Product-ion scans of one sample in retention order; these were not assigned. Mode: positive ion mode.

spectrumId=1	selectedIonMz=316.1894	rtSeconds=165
70.071|14
84.086|11
86.102|100
110.076|37
116.075|49
120.087|9
128.110|9
129.106|11
147.118|10
162.059|25
173.133|72
199.185|11
203.143|9
229.163|7
//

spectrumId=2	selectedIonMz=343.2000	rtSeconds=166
70.071|29
86.102|98
110.076|19
116.075|53
136.080|13
138.095|18
141.107|44
155.122|83
162.059|20
183.116|57
200.142|100
229.158|24
300.013|24
328.011|17
//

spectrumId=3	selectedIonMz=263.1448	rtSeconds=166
72.087|11
84.085|11
91.060|11
103.060|11
104.058|8
110.076|15
116.075|10
120.085|100
121.089|8
130.070|8
145.033|9
170.065|15
175.091|14
177.059|15
//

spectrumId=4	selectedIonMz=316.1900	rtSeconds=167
70.071|10
72.087|24
84.087|10
86.102|81
110.076|34
116.075|50
128.112|16
129.107|18
130.089|9
162.060|15
170.065|10
171.152|18
173.133|100
277.132|21
//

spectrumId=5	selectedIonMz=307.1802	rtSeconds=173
70.071|100
84.086|23
86.102|32
110.076|44
112.091|82
137.064|41
156.080|16
170.099|18
175.124|27
188.074|16
221.166|16
264.209|24
272.172|21
307.179|32
//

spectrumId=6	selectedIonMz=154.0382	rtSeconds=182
102.050|13
104.055|10
117.062|7
118.049|5
118.070|5
128.054|91
129.061|100
130.069|34
131.070|5
132.049|39
133.055|14
144.046|10
145.059|8
146.065|51
//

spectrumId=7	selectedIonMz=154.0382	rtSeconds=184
76.037|5
102.050|11
104.053|7
117.062|7
128.054|65
129.062|100
130.047|7
130.068|34
132.049|33
133.054|6
144.049|7
145.055|7
146.065|49
147.069|6
//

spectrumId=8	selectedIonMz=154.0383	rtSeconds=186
56.972|7
92.055|5
102.050|9
104.054|12
117.062|13
128.054|70
129.061|100
130.069|28
132.050|36
133.057|11
134.026|7
145.058|8
146.064|34
147.069|5
//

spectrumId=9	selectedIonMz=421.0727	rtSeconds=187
86.102|48
110.076|30
120.087|42
130.091|18
136.080|31
146.065|22
173.133|37
201.128|20
229.157|18
240.060|17
248.026|51
266.036|100
284.048|21
418.135|20
//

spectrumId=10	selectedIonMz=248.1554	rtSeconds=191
84.086|12
91.060|9
107.054|13
112.117|22
113.076|12
119.054|7
120.061|9
131.054|9
155.122|62
179.090|7
182.077|7
210.072|14
225.094|100
226.098|14
//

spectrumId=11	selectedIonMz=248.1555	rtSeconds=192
84.087|16
91.059|11
107.054|10
112.117|23
113.075|13
119.053|8
120.061|8
131.054|11
155.122|62
179.090|6
182.076|8
210.071|17
225.094|100
226.097|14
//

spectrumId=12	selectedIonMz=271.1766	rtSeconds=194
84.087|17
107.054|100
112.117|48
113.075|15
121.070|19
135.049|20
150.071|53
151.078|10
155.122|56
163.079|24
165.095|21
191.074|43
223.031|19
241.041|16
//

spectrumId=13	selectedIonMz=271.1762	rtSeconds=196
84.086|16
107.054|100
112.117|38
113.076|12
121.070|19
135.048|21
150.072|56
155.122|58
163.079|23
165.095|20
191.074|46
206.122|9
223.031|14
241.041|13
//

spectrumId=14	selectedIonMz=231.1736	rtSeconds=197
72.087|100
86.101|27
107.053|10
121.070|11
130.072|6
132.106|6
137.066|10
144.081|7
155.123|7
169.027|6
184.010|9
220.035|12
223.030|7
228.029|7
//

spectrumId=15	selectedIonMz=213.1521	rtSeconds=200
79.060|15
81.075|7
84.965|6
91.059|9
93.075|36
95.054|5
105.050|7
105.074|14
107.090|14
109.070|7
133.105|18
135.121|100
136.124|10
149.139|5
//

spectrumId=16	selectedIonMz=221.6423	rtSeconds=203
100.080|4
105.050|5
107.054|100
108.057|8
116.054|7
121.068|5
134.064|10
144.049|12
148.044|6
162.059|77
163.063|9
206.122|19
//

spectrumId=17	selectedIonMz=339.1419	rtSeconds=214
70.072|34
86.102|56
116.075|59
120.084|100
172.033|45
190.043|43
208.054|40
228.105|64
244.101|32
245.108|69
251.109|45
253.105|47
254.113|65
319.100|35
//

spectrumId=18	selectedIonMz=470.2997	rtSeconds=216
86.102|64
147.049|36
169.137|47
177.059|100
196.151|31
197.132|72
206.122|95
214.159|75
229.159|35
236.131|60
242.154|38
297.115|36
455.259|32
468.159|56
//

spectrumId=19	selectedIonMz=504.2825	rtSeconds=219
86.101|53
116.075|56
118.073|84
120.086|53
173.133|42
229.157|34
230.132|49
231.116|82
231.155|86
236.132|83
248.142|100
259.150|43
276.136|38
502.291|53
//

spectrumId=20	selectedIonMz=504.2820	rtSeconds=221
86.101|68
118.074|62
120.085|56
137.064|39
159.096|41
187.111|41
231.115|41
231.156|83
236.131|100
248.142|62
259.150|46
327.126|42
345.134|42
502.292|43
//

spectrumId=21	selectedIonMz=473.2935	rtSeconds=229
86.102|46
116.076|48
120.085|49
183.117|11
187.148|100
199.184|16
200.143|35
201.127|23
206.122|11
215.143|28
228.138|16
229.119|15
229.158|19
263.143|41
//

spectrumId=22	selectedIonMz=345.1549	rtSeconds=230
86.101|13
110.077|18
116.077|13
120.084|11
159.096|16
183.062|12
273.134|100
274.135|13
281.093|12
287.151|11
299.106|19
309.089|11
327.102|18
345.155|87
//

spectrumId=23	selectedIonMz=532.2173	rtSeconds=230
86.102|11
110.076|5
116.075|8
120.085|8
130.090|5
132.070|6
155.086|5
159.096|5
199.184|8
227.178|6
245.152|6
263.141|7
530.200|4
532.218|100
//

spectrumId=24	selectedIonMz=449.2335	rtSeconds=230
70.071|10
86.102|16
110.076|12
120.086|28
130.070|15
132.086|12
159.096|41
170.065|15
173.133|12
180.104|11
272.178|15
377.216|100
378.221|20
449.239|80
//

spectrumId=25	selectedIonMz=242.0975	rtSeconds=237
94.046|5
122.041|17
137.063|100
138.066|7
150.071|8
151.078|5
160.995|20
179.006|24
180.010|4
187.079|6
197.016|36
211.081|6
215.025|22
229.088|10
//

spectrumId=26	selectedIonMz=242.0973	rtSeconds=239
94.046|7
105.075|6
122.041|12
137.063|100
150.071|9
160.995|20
165.040|7
174.047|8
179.007|25
197.016|31
198.021|6
211.079|11
215.026|23
229.089|11
//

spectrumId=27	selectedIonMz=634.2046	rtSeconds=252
522.250|4
534.221|16
535.221|5
536.237|100
537.240|30
538.235|7
552.232|3
554.246|8
555.248|3
//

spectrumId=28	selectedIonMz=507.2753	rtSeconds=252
116.074|21
120.086|42
126.027|17
169.138|20
213.164|66
214.167|49
229.160|18
241.160|22
242.160|21
263.143|18
264.146|15
382.263|28
435.257|35
507.276|100
//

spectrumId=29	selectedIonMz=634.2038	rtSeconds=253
518.226|3
522.248|3
534.220|15
535.225|4
536.237|100
537.239|31
538.238|8
554.246|9
//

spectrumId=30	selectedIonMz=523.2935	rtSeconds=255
70.071|9
86.102|9
120.085|35
121.089|4
159.097|3
166.091|4
233.169|17
234.173|4
261.164|6
263.142|100
264.147|18
481.240|7
//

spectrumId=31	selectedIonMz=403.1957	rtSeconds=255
109.106|3
112.118|3
120.085|6
199.151|4
273.129|3
273.167|8
331.092|3
331.175|100
332.180|16
345.198|8
371.115|4
386.133|5
401.284|5
403.196|83
//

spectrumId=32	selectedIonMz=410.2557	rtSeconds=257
85.033|30
123.048|68
145.034|35
147.050|59
149.064|21
163.080|16
177.058|100
221.153|17
235.147|18
249.151|66
351.181|17
391.212|14
393.224|24
410.252|56
//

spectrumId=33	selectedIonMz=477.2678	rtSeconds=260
120.087|4
124.080|3
229.080|4
247.086|5
333.178|4
351.186|14
352.191|4
369.198|7
370.202|3
405.249|77
406.253|17
433.155|4
451.171|3
477.270|100
//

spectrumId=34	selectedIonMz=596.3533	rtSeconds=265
337.256|9
343.168|47
344.175|100
345.179|33
346.183|5
462.269|17
463.273|6
468.251|20
469.256|17
470.265|20
471.270|4
593.334|31
594.338|17
596.353|4
//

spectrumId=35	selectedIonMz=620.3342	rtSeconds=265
148.008|66
206.121|69
277.195|56
373.177|42
395.257|55
454.272|62
466.235|90
467.241|52
472.283|52
484.249|83
502.261|76
520.270|100
521.272|30
591.321|32
//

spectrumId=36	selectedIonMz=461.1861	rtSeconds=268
120.085|12
137.064|17
148.065|9
228.051|11
250.149|8
307.089|8
323.119|10
337.111|8
372.155|11
373.149|21
384.156|15
393.161|10
459.292|10
461.187|100
//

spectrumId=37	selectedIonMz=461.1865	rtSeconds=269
116.073|10
120.087|16
130.054|16
131.056|9
137.063|16
147.120|11
148.065|19
323.098|14
364.145|11
373.149|25
384.152|12
393.158|8
438.672|10
461.186|100
//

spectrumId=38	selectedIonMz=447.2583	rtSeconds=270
107.090|4
110.076|7
124.078|4
134.031|9
136.069|4
137.064|4
253.197|4
293.212|4
324.146|4
351.185|5
375.238|99
376.241|25
445.265|6
447.259|100
//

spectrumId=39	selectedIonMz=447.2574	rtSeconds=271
110.077|5
124.082|3
156.082|3
351.188|4
369.200|4
375.239|100
376.241|18
377.240|4
445.257|4
447.258|100
//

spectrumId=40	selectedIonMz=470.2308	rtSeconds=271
110.075|6
156.082|14
180.105|4
225.164|7
287.137|4
345.147|100
346.151|29
347.155|8
351.189|9
367.184|6
369.198|6
467.213|5
467.292|5
468.304|15
//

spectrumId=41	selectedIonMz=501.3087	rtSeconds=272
86.101|10
98.101|31
116.075|18
126.025|6
132.085|13
134.102|14
217.174|55
218.178|12
229.158|9
245.168|100
246.171|17
273.163|48
274.166|12
462.268|6
//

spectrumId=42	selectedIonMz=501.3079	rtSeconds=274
86.102|13
98.101|38
116.075|26
126.027|11
132.085|15
134.101|24
217.174|58
218.176|10
245.168|100
246.172|22
273.162|50
274.166|11
337.257|10
462.268|11
//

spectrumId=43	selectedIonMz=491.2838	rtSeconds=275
86.100|3
116.076|3
120.085|7
147.121|3
233.169|11
261.161|6
351.187|8
369.198|11
387.208|3
419.263|64
420.265|19
421.276|3
489.322|4
491.284|100
//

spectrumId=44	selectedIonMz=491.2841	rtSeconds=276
86.103|6
116.074|3
120.085|9
233.167|10
247.086|4
261.163|5
351.188|11
367.130|7
368.136|4
369.198|9
419.263|76
420.268|18
489.316|3
491.285|100
//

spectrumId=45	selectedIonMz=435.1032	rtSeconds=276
109.106|4
110.075|5
124.042|8
146.032|5
157.105|4
216.107|5
228.051|82
229.058|100
230.062|20
240.105|5
417.335|5
433.178|4
433.235|9
435.101|17
//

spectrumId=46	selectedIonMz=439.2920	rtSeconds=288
85.034|42
103.080|15
123.049|64
131.075|100
137.064|50
149.065|11
249.186|16
250.148|11
277.185|75
278.185|13
308.071|26
351.091|19
379.213|17
439.287|19
//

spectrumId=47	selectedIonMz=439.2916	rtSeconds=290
85.034|14
103.082|13
123.048|27
131.075|55
137.063|100
177.057|18
250.144|12
277.181|21
308.071|38
323.091|10
351.092|34
371.214|11
422.164|13
437.216|10
//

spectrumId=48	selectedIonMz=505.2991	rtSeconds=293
115.091|6
116.075|3
321.261|2
339.270|4
433.278|66
434.283|15
435.281|2
447.294|3
453.346|3
471.361|5
472.361|3
489.369|7
503.298|5
505.300|100
//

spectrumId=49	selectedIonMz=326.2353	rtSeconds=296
86.102|33
91.060|6
93.075|10
95.090|6
107.091|8
132.105|18
133.106|25
135.084|7
135.120|16
149.137|12
151.115|6
159.121|11
177.132|8
324.235|100
//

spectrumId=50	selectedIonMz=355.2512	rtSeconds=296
105.075|27
121.106|19
133.105|22
135.122|24
145.108|33
147.122|47
159.121|100
161.136|35
173.137|31
185.137|25
199.152|23
213.167|34
241.200|20
353.234|21
//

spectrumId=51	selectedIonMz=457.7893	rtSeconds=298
131.076|6
147.121|9
159.122|7
247.089|7
333.174|9
351.186|18
355.264|17
369.196|11
387.236|9
389.253|100
390.260|10
429.235|7
431.271|11
447.246|14
//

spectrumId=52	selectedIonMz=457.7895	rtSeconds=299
133.106|7
147.122|7
159.122|8
161.136|11
229.078|11
247.090|12
333.179|15
351.186|24
352.192|8
355.264|9
369.199|9
387.238|11
389.254|100
390.258|13
//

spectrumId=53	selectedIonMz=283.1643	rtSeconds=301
95.091|14
105.075|22
119.091|13
133.105|14
159.120|22
191.114|14
200.119|14
203.104|12
206.118|38
215.123|57
224.128|100
233.135|34
269.109|12
271.123|15
//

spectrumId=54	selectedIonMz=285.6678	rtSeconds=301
81.076|11
133.106|12
145.105|11
159.121|16
187.109|14
196.114|11
197.112|12
200.119|17
206.118|36
215.123|63
224.129|100
233.133|32
269.109|12
271.124|10
//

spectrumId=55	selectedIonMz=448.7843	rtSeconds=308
124.081|15
140.113|9
147.120|10
159.121|17
337.256|9
355.266|32
356.268|9
411.221|8
429.233|29
430.236|11
445.229|27
446.233|9
446.272|10
447.243|100
//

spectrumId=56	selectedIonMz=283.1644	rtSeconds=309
105.075|14
145.105|19
159.120|24
190.098|15
196.101|17
200.116|16
205.110|15
206.119|48
214.114|19
215.123|74
223.120|18
224.128|100
232.125|15
233.134|31
//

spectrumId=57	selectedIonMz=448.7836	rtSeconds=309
124.079|22
135.122|15
140.111|14
145.107|15
147.120|18
159.120|14
253.191|11
355.266|35
373.277|14
429.234|37
430.237|13
445.228|23
446.274|17
447.244|100
//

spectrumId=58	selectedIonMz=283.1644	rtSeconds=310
95.090|15
133.106|18
147.120|16
196.100|23
203.065|13
205.112|15
206.118|38
214.116|17
215.123|82
223.122|24
224.128|100
232.125|17
233.133|26
269.109|13
//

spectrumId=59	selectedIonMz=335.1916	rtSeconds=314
81.074|8
119.094|6
128.991|9
147.000|5
153.072|6
163.077|8
175.081|5
177.057|6
185.060|6
317.181|33
335.191|100
//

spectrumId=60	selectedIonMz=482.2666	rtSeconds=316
86.102|8
158.101|13
169.138|9
176.110|39
177.113|6
188.147|14
245.169|7
289.194|33
290.196|8
317.182|25
335.192|100
336.196|17
353.202|69
354.206|12
//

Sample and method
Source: Mus musculus
Acquired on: impact
Sample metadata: extract: 50% methanol; latitude and longitude as deposited: 32.84 N, 117.26 W; method: LC-MS C18 positive ESI, maXis Impact; infection phase: pre; treatment: Trypanosoma cruzi infection (CL+Luc); health: Chagas disease (infected); material: feces; time: day 0 post-infection
Accession: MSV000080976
